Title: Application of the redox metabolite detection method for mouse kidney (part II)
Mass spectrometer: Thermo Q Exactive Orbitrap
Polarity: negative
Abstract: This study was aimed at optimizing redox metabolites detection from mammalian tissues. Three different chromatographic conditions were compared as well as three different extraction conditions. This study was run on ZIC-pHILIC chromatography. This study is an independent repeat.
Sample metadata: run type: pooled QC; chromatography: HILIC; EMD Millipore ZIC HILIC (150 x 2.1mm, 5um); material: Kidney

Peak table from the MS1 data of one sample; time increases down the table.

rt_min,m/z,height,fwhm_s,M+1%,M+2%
9.92,365.037,5.3e4,14,-,-
9.92,326.961,5.1e4,7,-,-
9.92,191.011,4.5e4,6,-,-
9.92,341.992,4.0e4,4,-,-
9.94,192.988,3.6e5,15,-,-
9.94,343.020,1.4e5,6,-,-
9.94,248.984,1.2e5,13,-,-
9.94,218.031,1.1e5,47,-,-
9.94,346.040,1.0e5,10,-,-
9.94,257.126,7.5e4,12,-,-
9.94,284.039,7.4e4,11,-,-
9.94,145.051,7.3e4,140,-,-
9.94,226.964,7.3e4,10,-,-
9.94,365.003,7.3e4,8,-,-
9.94,259.976,6.4e4,10,-,-
9.94,214.970,5.8e4,13,-,-
9.94,397.130,5.8e4,13,-,-
9.94,364.050,5.5e4,6,-,-
9.94,269.249,5.2e4,9,-,-
9.94,145.124,4.7e4,21,-,-
9.94,248.946,4.3e4,8,-,-
9.96,578.961,6.9e4,22,35,-
9.96,409.044,4.0e4,19,-,-
9.97,105.936,1.7e5,101,-,-
9.97,381.044,1.3e5,11,-,-
9.97,131.083,5.6e4,16,-,-
9.97,146.025,4.3e4,24,-,-
9.97,216.135,4.3e4,9,-,-
9.97,334.126,4.2e4,13,-,-
9.97,86.025,4.1e4,15,-,-
9.99,369.057,4.5e4,27,-,-
9.99,96.977,2.5e5,9,-,-
9.99,313.004,1.5e5,34,13,-
9.99,176.057,8.0e4,11,-,-
9.99,391.033,7.6e4,16,-,-
9.99,385.016,7.5e4,6,-,-
9.99,426.955,6.7e4,27,32,-
9.99,232.981,6.5e4,14,-,-
9.99,112.999,5.8e4,15,-,-
9.99,152.989,5.7e4,84,-,-
9.99,208.046,5.5e4,31,-,-
9.99,392.978,5.0e4,4,-,-
9.99,254.963,4.0e4,7,-,-
9.99,114.936,3.8e4,23,-,-
9.99,290.967,3.8e4,11,-,-
10.03,385.063,2.6e5,20,-,-
10.03,368.056,1.9e5,18,-,-
10.03,116.929,1.7e5,8,-,-
10.03,466.003,1.2e5,13,17,-
10.03,194.906,1.2e5,10,-,-
10.03,149.034,1.1e5,33,-,-
10.03,162.041,6.2e4,20,-,-
10.03,72.993,4.1e4,26,-,-
10.03,183.103,3.7e4,42,-,-
10.05,337.056,6.1e4,12,-,-
10.05,251.004,4.6e4,7,-,-
10.07,73.030,4.0e5,34,-,-
10.07,273.038,3.1e5,13,13,-
10.07,364.986,2.4e5,32,-,-
10.07,211.001,1.3e5,14,-,-
10.07,191.011,8.4e4,10,-,-
10.07,147.024,6.4e4,10,-,-
10.07,402.061,6.3e4,16,-,-
10.07,355.052,5.8e4,16,-,-
10.07,463.970,4.6e4,6,-,-
10.07,142.999,4.5e4,35,-,-
10.07,230.015,4.2e4,11,-,-
10.07,341.109,3.8e4,15,-,-
10.07,469.987,3.7e4,14,-,-
10.09,448.005,1.6e5,13,18,-
10.10,101.061,2.3e5,575,-,-
10.10,313.044,1.9e5,14,-,-
10.10,294.994,1.8e5,29,-,-
10.10,296.038,1.7e5,19,-,-
10.10,423.040,1.6e5,13,12,-
10.10,337.042,1.5e5,27,-,-
10.10,130.999,1.4e5,31,-,-
10.10,345.011,1.4e5,12,12,-
10.10,419.068,1.1e5,18,15,-
10.10,210.034,1.1e5,30,-,-
10.10,372.971,1.0e5,30,-,-
10.10,353.076,9.9e4,12,-,-
10.10,112.012,8.4e4,26,-,-
10.10,293.997,6.3e4,25,-,-
10.10,245.971,6.2e4,6,-,-
10.10,280.023,5.6e4,7,-,-
10.10,148.531,5.4e4,11,-,-
10.10,268.086,5.0e4,13,-,-
10.10,312.008,5.0e4,9,-,-
10.10,210.029,4.9e4,11,-,-
10.10,168.955,4.1e4,25,-,-
10.10,228.205,3.9e4,6,-,-
10.10,100.012,3.9e4,18,-,-
10.10,166.044,3.8e4,23,-,-
10.12,390.982,3.3e5,29,-,-
10.12,389.986,1.0e5,25,-,-
10.12,515.056,7.2e4,12,14,-
10.12,533.136,4.8e4,10,-,-
10.12,650.040,4.6e4,17,-,-
10.14,203.067,2.7e5,15,-,-
10.14,164.057,2.5e5,25,-,-
10.14,192.973,1.9e5,24,-,-
10.14,628.059,1.3e5,14,24,-
10.14,185.057,9.8e4,15,-,-
10.14,303.035,8.5e4,14,-,-
10.14,247.049,8.2e4,15,-,-
10.14,135.045,6.6e4,11,-,-
10.14,468.959,5.6e4,23,-,-
10.14,296.087,5.5e4,10,-,-
10.14,185.118,5.3e4,18,-,-
10.14,122.033,4.8e4,43,-,-
10.14,441.051,4.5e4,16,-,-
10.14,230.022,4.5e4,9,-,-
10.14,571.084,4.0e4,11,-,-
10.14,225.049,4.0e4,11,-,-
10.14,187.098,3.9e4,41,-,-
10.16,428.027,1.8e5,15,21,-
10.16,361.018,5.3e4,9,-,-
10.17,213.002,1.9e5,25,-,-
10.17,168.991,1.5e5,15,-,-
10.17,83.014,1.5e5,37,-,-
10.17,252.994,1.2e5,22,-,-
10.17,361.040,7.5e4,15,-,-
10.17,366.992,6.1e4,17,-,-
10.17,408.992,6.1e4,21,-,-
10.17,164.981,5.9e4,28,-,-
10.17,146.018,4.6e4,20,-,-
10.17,509.082,4.2e4,13,-,-
10.19,258.038,4.5e4,12,-,-
10.21,130.023,3.8e5,32,15,-
10.21,442.963,2.3e5,26,18,-
10.21,405.029,2.3e5,17,14,-
10.21,284.974,1.2e5,29,-,-
10.21,246.977,7.8e4,23,-,-
10.21,491.007,6.9e4,20,28,-
10.21,613.143,6.2e4,10,30,-
10.21,460.973,5.2e4,11,-,-
10.21,94.984,5.2e4,13,-,-
10.21,211.034,4.5e4,9,-,-
10.21,113.061,4.1e4,30,-,-
10.21,304.989,3.9e4,15,-,-
10.21,234.984,3.7e4,15,-,-
10.23,382.996,5.5e4,27,11,-
10.25,460.115,3.9e5,14,21,-
10.25,253.050,3.3e5,13,8,7
10.25,317.111,2.4e5,10,9,-
10.25,343.029,1.4e5,19,-,-
10.25,293.013,8.7e4,14,-,-
10.25,281.028,8.3e4,16,-,-
10.25,229.554,7.2e4,12,-,-
10.25,271.105,7.2e4,13,-,-
10.25,286.970,6.2e4,20,-,-
10.25,217.016,5.8e4,28,-,-
10.25,151.001,4.5e4,9,-,-
10.25,306.969,4.4e4,14,-,-
10.25,206.997,4.2e4,24,-,-
10.25,102.056,4.2e4,26,-,-
10.25,298.938,4.1e4,18,-,-
10.25,220.147,3.9e4,7,-,-
10.25,208.947,3.8e4,9,-,-
10.28,380.048,1.8e5,22,-,-
10.28,280.104,6.1e4,15,-,-
10.28,391.983,6.0e4,28,-,-
10.28,328.925,5.9e4,20,-,-
10.28,398.058,5.4e4,18,-,-
10.28,197.958,4.3e4,15,-,-
10.28,177.041,3.7e4,9,-,-
10.32,74.994,1.0e5,73,-,-
10.32,262.908,8.5e4,16,-,-
10.32,320.896,6.9e4,7,-,-
10.32,318.966,6.7e4,23,-,-
10.32,140.966,6.3e4,28,-,-
10.32,243.028,5.8e4,15,-,-
10.32,167.997,5.3e4,13,-,-
10.32,194.940,4.6e4,31,-,-
10.32,275.032,4.3e4,13,-,-
10.32,74.025,3.7e4,20,-,-
10.34,250.948,6.1e4,23,-,-
10.36,222.915,1.9e5,22,-,-
10.36,140.978,1.6e5,35,-,-
10.36,204.913,9.8e4,36,-,-
10.36,298.914,8.0e4,18,-,-
10.36,406.903,6.0e4,17,-,-
10.36,294.904,5.7e4,16,-,-
10.36,180.958,5.0e4,28,-,-
10.36,110.025,4.7e4,33,-,-
10.36,482.097,4.6e4,13,-,-
10.36,244.906,4.6e4,14,-,-
10.36,246.930,4.1e4,18,-,-
10.36,220.936,4.1e4,28,-,-
10.36,154.015,4.1e4,15,-,-
10.38,391.004,1.3e5,11,11,-
10.38,412.986,4.7e4,10,-,-
10.38,256.891,4.5e4,13,-,-
10.39,188.940,2.4e5,28,-,-
10.39,232.925,2.3e5,15,-,-
10.39,173.016,2.0e5,13,-,-
10.39,228.932,2.0e5,17,-,-
10.39,258.921,1.2e5,35,-,-
10.39,266.088,1.2e5,33,18,-
10.39,174.955,1.2e5,26,-,-
10.39,78.959,8.5e4,9,-,-
10.39,276.932,7.5e4,21,-,-
10.39,235.954,6.6e4,16,-,-
10.39,112.986,5.9e4,63,-,-
10.39,328.880,5.1e4,18,-,-
10.39,233.078,4.7e4,14,-,-
10.39,241.013,4.3e4,11,-,-
10.39,112.999,4.3e4,22,-,-
10.43,369.022,3.4e5,11,10,-
10.43,73.029,3.0e5,111,-,-
10.43,173.958,1.8e5,22,-,-
10.43,206.950,1.1e5,24,-,-
10.43,260.999,9.0e4,14,-,-
10.43,162.960,7.1e4,20,-,-
10.43,184.968,6.3e4,28,-,-
10.43,91.040,5.3e4,46,-,-
10.43,208.935,5.0e4,15,-,-
10.43,127.077,4.6e4,28,-,-
10.43,310.902,4.6e4,15,-,-
10.45,275.125,5.3e4,13,-,-
10.45,254.015,4.1e4,16,-,-
10.46,154.947,3.0e5,20,-,-
10.46,103.004,1.4e5,26,-,-
10.46,231.028,8.9e4,11,-,-
10.46,182.010,8.2e4,28,-,-
10.46,313.931,5.4e4,16,-,-
10.46,336.899,5.0e4,14,-,-
10.46,134.973,4.8e4,26,-,-
10.46,166.957,4.6e4,42,-,-
10.46,138.942,4.5e4,46,-,-
10.50,96.977,2.5e5,13,-,-
10.50,235.962,8.7e4,15,-,-
10.50,307.951,7.4e4,9,-,-
10.50,301.934,7.0e4,11,-,-
10.50,257.925,5.0e4,10,-,-
10.50,169.087,4.6e4,26,-,-
10.50,239.971,4.2e4,6,-,-
10.50,346.977,3.9e4,11,-,-
10.52,267.958,1.5e5,11,-,-
10.52,282.107,7.8e4,13,-,-
10.54,229.012,3.0e5,20,7,-
10.54,201.986,2.3e5,13,-,-
10.54,161.994,2.3e5,15,-,-
10.54,180.004,7.8e4,13,-,-
10.54,276.084,6.8e4,12,-,-
10.54,194.906,6.6e4,37,-,-
10.54,179.992,5.8e4,13,-,-
10.54,287.136,5.2e4,14,-,-
10.54,337.910,4.2e4,10,-,-
10.54,86.025,4.1e4,26,-,-
10.56,303.013,2.1e5,8,-,-
10.56,281.031,1.8e5,11,-,-
10.57,282.065,1.6e5,13,17,-
10.57,217.989,1.6e5,11,-,-
10.57,132.030,1.3e5,24,-,-
10.57,195.969,1.0e5,13,-,-
10.57,201.004,9.1e4,15,-,-
10.57,182.964,8.8e4,95,-,-
10.57,422.972,6.7e4,8,-,-
10.57,172.970,6.5e4,48,-,-
10.57,324.995,5.2e4,9,-,-
10.57,142.016,4.4e4,11,-,-
10.57,198.986,4.3e4,26,-,-
10.57,275.936,3.7e4,12,-,-
10.59,271.105,1.5e5,11,16,-
10.59,303.935,7.5e4,9,-,-
10.59,263.942,6.4e4,12,-,-
10.59,297.918,5.6e4,10,-,-
10.59,384.957,4.1e4,9,-,-
10.61,237.989,3.7e5,11,-,-
10.61,259.971,3.2e5,10,-,-
10.61,322.045,2.5e5,13,-,-
10.61,235.992,1.3e5,12,-,-
10.61,357.948,1.2e5,11,-,-
10.61,295.967,1.1e5,9,-,-
10.61,141.015,1.0e5,15,-,-
10.61,379.930,9.6e4,10,-,-
10.61,400.990,8.5e4,8,-,-
10.61,281.953,7.5e4,11,-,-
10.61,72.993,6.9e4,46,-,-
10.61,106.996,6.0e4,37,-,-
10.61,264.908,4.4e4,13,-,-
10.61,154.015,4.3e4,9,-,-
10.61,198.017,4.2e4,9,-,-
10.61,254.875,4.2e4,13,-,-
10.61,196.929,4.1e4,11,-,-
10.61,112.004,3.8e4,9,-,-
10.61,294.868,3.7e4,4,-,-
10.63,314.966,1.1e5,11,18,-
10.63,297.955,5.1e4,11,-,-
10.65,312.060,2.0e5,15,-,-
10.65,158.944,1.4e5,102,-,-
10.65,234.914,9.5e4,14,-,-
10.65,172.025,9.4e4,35,-,-
10.65,192.920,9.3e4,91,-,-
10.65,177.004,8.2e4,22,-,-
10.65,168.007,5.6e4,9,-,-
10.65,358.103,5.5e4,9,-,-
10.65,312.891,5.4e4,12,-,-
10.65,180.952,5.1e4,15,-,-
10.65,330.902,5.0e4,10,-,-
10.65,200.174,4.3e4,28,-,-
10.65,226.039,3.9e4,9,-,-
10.65,401.912,3.8e4,8,-,-
10.65,234.158,3.8e4,15,-,-
10.68,124.007,3.2e5,9,-,-
10.68,309.047,1.6e5,4,-,-
10.68,118.952,1.3e5,30,-,-
10.68,254.913,1.2e5,14,-,-
10.68,385.063,1.1e5,4,-,-
10.68,333.121,9.2e4,13,-,-
10.68,336.062,7.8e4,12,-,-
10.68,261.038,7.7e4,12,-,-
10.68,238.910,7.5e4,14,-,-
10.68,220.900,7.4e4,11,-,-
10.68,145.124,5.4e4,35,-,-
10.68,342.057,5.2e4,17,-,-
10.68,113.061,4.7e4,20,-,-
10.68,253.002,4.7e4,8,-,-
10.68,116.035,4.6e4,47,-,-
10.68,238.128,4.6e4,7,-,-
10.68,114.020,4.1e4,20,-,-
10.68,298.024,3.9e4,11,-,-
10.68,455.925,3.7e4,8,-,-
10.70,252.924,1.5e5,17,-,-
10.70,365.037,9.4e4,25,-,-
10.70,320.076,7.3e4,13,-,-
10.72,194.947,3.7e5,17,-,-
10.72,629.138,3.1e5,13,22,9
10.72,176.936,2.0e5,15,-,-
10.72,152.927,1.5e5,26,-,-
10.72,274.141,9.3e4,13,-,-
10.72,261.948,8.7e4,16,-,-
10.72,336.888,8.0e4,14,-,-
10.72,321.064,6.8e4,11,-,-
10.72,260.892,6.4e4,11,-,-
10.72,280.013,5.7e4,9,-,-
10.72,127.076,4.5e4,11,-,-
10.72,118.999,4.1e4,15,-,-
10.72,349.022,3.9e4,13,-,-
10.74,314.906,1.1e5,14,-,-
10.74,442.053,8.3e4,11,-,-
10.76,173.009,3.8e5,46,-,-
10.76,95.980,3.8e5,187,-,-
10.76,216.928,3.3e5,22,-,-
10.76,135.945,1.3e5,57,-,-
10.76,198.918,8.8e4,20,-,-
10.76,360.011,8.2e4,23,-,-
10.76,136.962,8.1e4,17,-,-
10.76,396.992,5.0e4,9,-,-
10.76,278.037,4.9e4,9,-,-
10.76,247.130,4.6e4,7,-,-
10.76,123.999,4.5e4,9,-,-
10.76,336.962,4.4e4,20,-,-
10.76,362.996,4.0e4,7,-,-
10.76,357.970,4.0e4,11,-,-
10.76,331.163,3.9e4,7,-,-
10.79,75.009,3.7e5,26,-,-
10.79,135.024,2.4e5,13,-,-
10.79,217.119,1.6e5,15,-,-
10.79,221.060,8.4e4,10,-,-
10.79,116.983,8.0e4,35,-,-
10.79,314.980,7.7e4,19,-,-
10.79,75.045,7.4e4,35,-,-
10.79,418.975,7.3e4,13,-,-
10.79,155.108,6.7e4,13,-,-
10.79,424.056,5.5e4,15,-,-
10.79,258.891,5.1e4,17,-,-
10.79,245.125,4.9e4,9,-,-
10.79,185.118,4.5e4,35,-,-
10.79,381.215,4.0e4,9,-,-
10.79,337.078,3.7e4,7,-,-
10.79,310.980,3.7e4,4,-,-
10.81,328.937,7.3e4,12,-,-
10.83,299.015,4.1e5,17,-,-
10.83,367.106,3.2e5,16,17,-
10.83,348.956,2.7e5,15,11,-
10.83,320.997,1.6e5,15,-,-
10.83,407.028,1.4e5,11,6,-
10.83,245.028,1.1e5,4,-,-
10.83,239.023,1.1e5,23,-,-
10.83,221.012,1.0e5,23,-,-
10.83,303.131,8.6e4,13,-,-
10.83,468.915,7.9e4,12,-,-
10.83,137.941,6.7e4,9,-,-
10.83,559.180,6.5e4,13,16,-
10.83,118.041,6.5e4,37,-,-
10.83,289.124,6.5e4,9,-,-
10.83,250.978,6.2e4,25,-,-
10.83,229.959,5.8e4,7,-,-
10.83,364.920,5.7e4,17,-,-
10.83,244.962,5.0e4,25,-,-
10.83,310.102,4.8e4,7,-,-
10.83,244.971,4.7e4,16,-,-
10.83,578.961,4.7e4,21,-,-
10.83,326.961,4.5e4,7,-,-
10.83,462.897,4.4e4,15,-,-
10.83,412.957,4.0e4,7,-,-
10.83,474.965,3.7e4,13,-,-
